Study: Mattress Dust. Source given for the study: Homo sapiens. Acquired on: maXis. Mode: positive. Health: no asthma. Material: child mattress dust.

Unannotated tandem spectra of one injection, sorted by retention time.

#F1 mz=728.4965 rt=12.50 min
strong (>30%): 728.4968
medium (5-30%): 133.0850
weak (<5%): 715.3997

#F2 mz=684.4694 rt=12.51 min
strong (>30%): 684.4700
weak (<5%): 177.1118 255.2738 627.3549 681.5432 682.5596

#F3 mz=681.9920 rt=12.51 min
strong (>30%): 117.0928 133.0864 197.2247 313.3063 547.3340 569.3152 627.3577 628.3549

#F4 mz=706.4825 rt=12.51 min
strong (>30%): 706.4838
medium (5-30%): 227.1998
weak (<5%): 228.2064 671.3718 703.4520 703.5580

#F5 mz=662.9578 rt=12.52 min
strong (>30%): 662.9586
medium (5-30%): 227.1998 659.5331
weak (<5%): 228.2046 583.3245 584.3276 659.7655 660.0928 660.4341 660.5395

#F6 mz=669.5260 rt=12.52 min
strong (>30%): 669.5270
weak (<5%): 228.2027 667.5070

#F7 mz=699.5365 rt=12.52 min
strong (>30%): 699.5362
weak (<5%): 283.2629 284.2661

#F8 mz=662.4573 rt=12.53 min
strong (>30%): 662.4563
medium (5-30%): 227.2001 659.5322
weak (<5%): 133.0843 155.1797 177.1111 228.2043 525.2870 641.3721 642.3699 658.5325 659.7599 660.0961 660.4356 660.5339

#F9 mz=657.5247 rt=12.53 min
strong (>30%): 657.5279
medium (5-30%): 655.5124
weak (<5%): 117.0912 133.0868 175.1297 177.1116 309.2737 313.3126 641.3745 655.9426

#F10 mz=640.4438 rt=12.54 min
strong (>30%): 640.4450
medium (5-30%): 637.5350 638.5412
weak (<5%): 177.1091 481.2653 539.3081 597.3419

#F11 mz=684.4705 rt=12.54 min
strong (>30%): 684.4700
weak (<5%): 681.4980 681.5612 681.9874 682.5768

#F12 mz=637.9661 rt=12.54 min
strong (>30%): 197.2279 539.3098 597.3439
medium (5-30%): 133.0869 177.1108

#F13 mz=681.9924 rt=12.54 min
strong (>30%): 627.3566

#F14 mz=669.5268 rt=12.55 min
strong (>30%): 669.5273
weak (<5%): 228.2026 667.4576 667.5140

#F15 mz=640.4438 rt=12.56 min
strong (>30%): 640.4441
medium (5-30%): 638.5400
weak (<5%): 309.2733 481.2655 597.3447 637.5340

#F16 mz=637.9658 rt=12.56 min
strong (>30%): 117.0918 127.1476 255.2682 313.3117 481.2614 597.3439 598.3450

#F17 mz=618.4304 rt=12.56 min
strong (>30%): 618.4310
medium (5-30%): 227.2006
weak (<5%): 228.1994 283.2623 429.2735 553.3218 611.3633 612.3694 615.4017 615.7360 616.0635 616.4095

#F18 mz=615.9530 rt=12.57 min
strong (>30%): 227.1980 283.2630 311.2961 437.2349 553.3219 611.3622 613.4954

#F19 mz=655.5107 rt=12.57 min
strong (>30%): 655.5120
weak (<5%): 117.0926 133.0858 227.1989 229.2030

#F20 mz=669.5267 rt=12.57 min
strong (>30%): 669.5269
medium (5-30%): 669.4263
weak (<5%): 669.9662

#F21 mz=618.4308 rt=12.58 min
strong (>30%): 618.4301
medium (5-30%): 227.2003
weak (<5%): 133.0850 228.2038 283.2639 311.2956 437.2328 495.2738 553.3233 611.3495 615.4073 615.7351 616.0734 616.4095

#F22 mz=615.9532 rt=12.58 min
strong (>30%): 133.0853 227.1982 283.2616 553.3224 554.3168 611.3618 612.4955 613.5061

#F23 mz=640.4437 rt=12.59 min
strong (>30%): 640.4443
medium (5-30%): 637.5326 638.5403
weak (<5%): 597.3553

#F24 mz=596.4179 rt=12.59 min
strong (>30%): 596.4184
weak (<5%): 142.9385 567.3334 568.3299 588.3297 593.5159 594.5118

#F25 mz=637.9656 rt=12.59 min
strong (>30%): 133.0860 197.2242 227.1997 597.3444 598.3596

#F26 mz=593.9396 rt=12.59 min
strong (>30%): 142.9371
medium (5-30%): 393.2128 451.2522 509.2918 567.3363

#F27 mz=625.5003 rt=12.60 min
strong (>30%): 625.5005
weak (<5%): 227.1976 622.5445

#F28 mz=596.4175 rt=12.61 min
strong (>30%): 596.4175
weak (<5%): 133.0871 142.9382 393.2137 451.2583 567.3316 593.5107 594.5200

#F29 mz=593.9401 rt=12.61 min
strong (>30%): 142.9379 175.1323
medium (5-30%): 133.0844 567.3343

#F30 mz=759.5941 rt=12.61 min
strong (>30%): 759.5939
medium (5-30%): 757.5217
weak (<5%): 758.0177

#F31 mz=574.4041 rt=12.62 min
strong (>30%): 574.4048
weak (<5%): 133.0841 227.2008 523.3158 571.7078

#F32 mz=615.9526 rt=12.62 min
strong (>30%): 227.2030 283.2650 313.3144 612.4867 613.4934

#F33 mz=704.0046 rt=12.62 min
strong (>30%): 133.0865 281.2435 657.3651 701.5558

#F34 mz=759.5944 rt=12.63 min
strong (>30%): 759.5950
weak (<5%): 756.5206 757.5169 757.5793 758.0175

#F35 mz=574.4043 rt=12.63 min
strong (>30%): 574.4044
weak (<5%): 227.1991 349.1820 571.3781 571.7101

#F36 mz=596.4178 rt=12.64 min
strong (>30%): 596.4161
medium (5-30%): 142.9382 593.5078 594.5165

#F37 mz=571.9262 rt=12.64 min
strong (>30%): 523.3109 569.4759

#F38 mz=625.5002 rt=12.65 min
strong (>30%): 625.5005
weak (<5%): 622.5409 623.5455

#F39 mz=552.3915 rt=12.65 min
strong (>30%): 552.3893
medium (5-30%): 142.9386

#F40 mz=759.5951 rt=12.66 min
strong (>30%): 759.5946
medium (5-30%): 757.5170 758.0228

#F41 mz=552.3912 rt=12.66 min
strong (>30%): 552.3917
medium (5-30%): 142.9395
weak (<5%): 537.3285

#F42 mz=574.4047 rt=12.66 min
strong (>30%): 574.4031
medium (5-30%): 227.2003 571.7081
weak (<5%): 571.3831 572.0537

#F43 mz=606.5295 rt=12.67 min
strong (>30%): 283.2628
medium (5-30%): 227.2007 228.2046 255.2306 284.2663

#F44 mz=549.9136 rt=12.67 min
strong (>30%): 142.9377 537.3295

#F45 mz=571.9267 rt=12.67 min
strong (>30%): 571.3747 571.7126

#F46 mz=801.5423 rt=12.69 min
strong (>30%): 801.5425
medium (5-30%): 197.2266
weak (<5%): 255.2687 745.4285 799.5628

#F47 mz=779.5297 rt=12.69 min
strong (>30%): 779.5281
weak (<5%): 197.2242

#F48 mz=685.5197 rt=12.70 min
strong (>30%): 685.5244
medium (5-30%): 639.5170 682.5260 683.5358 683.9766

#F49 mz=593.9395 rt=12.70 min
strong (>30%): 142.9392 553.3163

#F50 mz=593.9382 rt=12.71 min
strong (>30%): 142.9400 177.1096 495.2816 553.3196

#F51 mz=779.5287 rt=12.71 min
strong (>30%): 779.5270
weak (<5%): 133.0882 255.2687 777.0549

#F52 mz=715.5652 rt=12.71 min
strong (>30%): 715.5659
medium (5-30%): 713.4871 713.5457 713.9919

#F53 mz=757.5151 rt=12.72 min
strong (>30%): 757.5150
weak (<5%): 197.2243 715.4052

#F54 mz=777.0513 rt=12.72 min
strong (>30%): 117.0913 133.0845 141.1665 197.2238 255.2683 313.3065 701.3961 759.4225 774.5625

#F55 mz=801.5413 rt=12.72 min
strong (>30%): 801.5407
weak (<5%): 197.2246

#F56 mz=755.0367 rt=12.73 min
strong (>30%): 117.0910 227.2014 313.3071 658.3798 715.4058

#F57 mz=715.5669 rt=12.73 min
strong (>30%): 715.5669
medium (5-30%): 713.4897 713.5434 713.9887

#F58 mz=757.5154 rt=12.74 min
strong (>30%): 757.5148
weak (<5%): 133.0858 197.2292 255.2713 313.3051 657.3597 715.4103

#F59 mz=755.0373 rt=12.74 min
strong (>30%): 127.1467 133.0867 175.1294 188.1033 197.2259 313.3072 715.4083

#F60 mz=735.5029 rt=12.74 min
strong (>30%): 735.5023
weak (<5%): 117.0894 614.3315 671.3768 729.4269 733.5268

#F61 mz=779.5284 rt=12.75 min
strong (>30%): 779.5277
weak (<5%): 701.3937 759.4443 777.0504 777.5527

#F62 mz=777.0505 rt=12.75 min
strong (>30%): 197.2245 313.3080 702.3911 759.4393

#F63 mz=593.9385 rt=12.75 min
strong (>30%): 495.2724 553.3172

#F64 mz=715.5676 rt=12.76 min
strong (>30%): 713.4893 713.9917 715.5675

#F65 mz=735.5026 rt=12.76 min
strong (>30%): 735.5029
weak (<5%): 188.1008 197.2272 255.2668 613.3409 671.3797 729.4274 730.4237

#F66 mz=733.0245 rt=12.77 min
strong (>30%): 117.0917 155.1774 177.1089 197.2219 221.1366 255.2652 613.3414 671.3784 729.4256 730.4222 730.5577

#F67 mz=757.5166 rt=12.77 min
strong (>30%): 757.5160
weak (<5%): 133.0889 197.2267 715.4168

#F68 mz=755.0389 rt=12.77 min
strong (>30%): 133.0854 175.1347 297.2743 313.3127 715.4135 751.4853

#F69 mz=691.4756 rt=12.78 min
strong (>30%): 691.4763
weak (<5%): 689.5686

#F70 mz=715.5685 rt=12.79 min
strong (>30%): 713.4915 713.9936 715.5682

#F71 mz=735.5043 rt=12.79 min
strong (>30%): 735.5045
medium (5-30%): 729.4236
weak (<5%): 671.3802

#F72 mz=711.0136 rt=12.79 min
strong (>30%): 175.1329 211.2426 227.1988 313.3099 569.3149 627.3471 685.3962

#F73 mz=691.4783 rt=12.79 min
strong (>30%): 691.4771

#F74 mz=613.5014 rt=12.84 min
strong (>30%): 613.4995
weak (<5%): 611.4951
